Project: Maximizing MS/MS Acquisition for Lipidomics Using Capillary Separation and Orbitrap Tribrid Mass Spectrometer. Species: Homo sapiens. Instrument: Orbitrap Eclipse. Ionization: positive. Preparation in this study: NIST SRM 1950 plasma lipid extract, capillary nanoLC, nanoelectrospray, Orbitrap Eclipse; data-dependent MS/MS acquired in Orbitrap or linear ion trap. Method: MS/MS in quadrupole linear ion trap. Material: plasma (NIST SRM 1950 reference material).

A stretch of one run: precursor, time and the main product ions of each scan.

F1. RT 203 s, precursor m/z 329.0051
90.9631 100
98.9651 53
149.0141 51
223.0600 34
241.0620 21
226.9900 15
240.0100 11
56.9290 11
238.8780 9
276.9800 8

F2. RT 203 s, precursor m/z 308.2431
101.0680 100
58.9490 49
121.9820 34
121.1390 31
248.8381 29
56.9040 25
248.2131 16
280.2641 14
159.0430 14
214.2140 13

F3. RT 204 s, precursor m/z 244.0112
83.0210 100
54.9621 73
159.9680 34
72.9730 22
216.0221 18
85.0061 13
111.9990 9
158.0410 8
129.9170 7
169.9460 6

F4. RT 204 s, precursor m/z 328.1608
239.0410 100
221.1281 80
98.9230 40
224.9621 39
226.9931 12
57.0470 11
91.0620 9
72.9900 7
163.9700 5
251.9480 4

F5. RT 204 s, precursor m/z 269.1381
99.0670 100
99.9761 61
54.9570 37
56.9931 24
70.9311 18
69.0100 9
55.9360 7
157.9360 7
137.0570 7
111.0011 6

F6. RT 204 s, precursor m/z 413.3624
301.2400 100
300.9230 88
56.9590 70
213.0430 55
110.9600 38
226.2390 31
282.0860 31
357.3290 25
101.0671 25
395.9540 23

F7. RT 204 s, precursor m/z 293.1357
100.9810 100
149.0200 27
58.9411 23
56.9371 14
123.0940 12
109.0280 12
162.9880 8
275.0820 8
95.0541 7
86.8990 7

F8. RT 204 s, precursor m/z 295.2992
225.0170 100
73.0751 23
91.0530 22
227.0201 14
56.9211 4

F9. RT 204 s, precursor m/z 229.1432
213.0260 100
185.0540 90
121.1041 67
145.1381 65
97.1120 62
69.0321 56
56.9180 53
160.9751 50
202.8981 47
109.0630 44

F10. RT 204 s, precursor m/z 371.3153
287.1230 100
72.9960 97
90.9400 84
284.9490 42
129.1310 42
286.7720 36
169.0421 36
354.9441 35
356.9110 33
149.0130 30

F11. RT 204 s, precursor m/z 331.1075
98.9930 100
108.0501 30
270.9630 12
228.9801 11
238.0230 8
91.0591 7
313.2830 7
176.9151 6
312.9680 6
117.0630 5

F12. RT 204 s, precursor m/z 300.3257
282.1331 100
56.9491 62
283.9570 35
89.0531 34
132.9771 19
70.8851 18
121.0791 16
216.2221 15
139.0470 15
69.0330 15

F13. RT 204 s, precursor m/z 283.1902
142.0531 100
88.0810 39
54.9341 11

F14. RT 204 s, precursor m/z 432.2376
99.0311 100
119.0360 67
85.0790 56
148.9680 48
71.0830 46
56.9830 36
120.1490 31
135.1730 30
415.1320 18
91.0240 16

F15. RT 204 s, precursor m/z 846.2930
225.0561 100
238.9341 58
221.0690 46
299.0481 40
294.9951 40
313.1561 39
166.9361 23
468.9860 23
804.0301 22
719.9070 21

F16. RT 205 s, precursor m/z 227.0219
100.0731 100
108.0110 45
69.0650 20
114.0201 14
54.9330 10
115.0490 7
88.0600 7
83.0740 5
109.0490 5
97.0700 4

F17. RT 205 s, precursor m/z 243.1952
54.9060 100
113.0561 76
80.9350 59
56.9580 52
95.0680 48
217.0161 45
225.0920 41
202.0600 41
215.0800 37
183.1710 37

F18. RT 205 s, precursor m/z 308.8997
58.9740 100
123.0400 40
56.9530 13
291.2271 7
117.1471 5
213.0000 5
237.0110 5
137.0671 5
120.9670 5
220.9610 4

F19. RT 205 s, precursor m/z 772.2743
241.0790 100
239.0151 95
150.0420 53
167.0390 51
735.3611 47
240.1210 46
220.8370 42
370.9290 39
301.0440 36
224.9581 33

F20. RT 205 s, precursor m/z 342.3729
98.9830 100
99.9800 38
56.8931 21
54.9580 19
90.9480 14
270.0710 11
324.2021 10
70.9881 9
87.8940 8
139.1481 8

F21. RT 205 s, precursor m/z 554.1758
355.0340 100
222.9830 85
241.0430 84
299.2540 31
240.0350 28
238.8831 27
370.9710 27
301.0490 27
303.1250 27
150.9820 27

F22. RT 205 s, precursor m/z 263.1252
263.1270 100
121.0911 25
95.0361 23
161.1720 21
81.0230 20
145.0090 17
219.2650 15
162.8720 15
109.0660 14
85.0700 14

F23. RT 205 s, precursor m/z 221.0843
148.9991 100
73.0650 27
90.9620 25
92.9210 17
209.0110 13
75.0431 11
205.0650 8
177.0081 7
95.0880 4
121.1101 3

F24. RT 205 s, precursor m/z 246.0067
115.1060 100
68.9690 46
161.9480 32
217.9460 15
111.9860 7
97.0090 7
159.9100 7
164.0430 6
73.0290 6
189.9381 6

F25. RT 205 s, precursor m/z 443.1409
203.1071 100
185.1021 26
139.1210 15
71.0240 12
56.9930 7
121.0700 5
240.0911 4
221.0831 4
239.1650 3

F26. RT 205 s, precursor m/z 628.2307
227.0490 100
225.0870 67
241.0970 64
371.1570 62
239.0281 49
240.1431 47
355.0391 47
223.1460 46
303.0880 43
148.9541 43

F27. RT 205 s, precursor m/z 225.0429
54.9701 100
83.0061 55
72.9930 19
209.1660 13
121.0810 7
56.9711 5
95.0400 5
123.1391 4
69.0751 4
107.0481 4

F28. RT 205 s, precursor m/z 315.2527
56.9650 100
54.9631 99
204.1130 86
259.9831 81
91.0280 64
139.0150 54
71.0641 54
263.0830 53
81.0490 45
121.1040 39

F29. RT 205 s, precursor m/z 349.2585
229.0340 100
147.0690 65
149.0910 26
56.9390 15
331.3030 14
230.9041 9
119.0530 8
271.2440 8
270.7961 7
121.0221 6

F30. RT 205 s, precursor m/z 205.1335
149.0040 100
121.0990 26
123.0470 23
187.1821 22
87.0120 18
56.9490 17
123.9971 16
159.0771 14
163.0540 13
145.0901 13
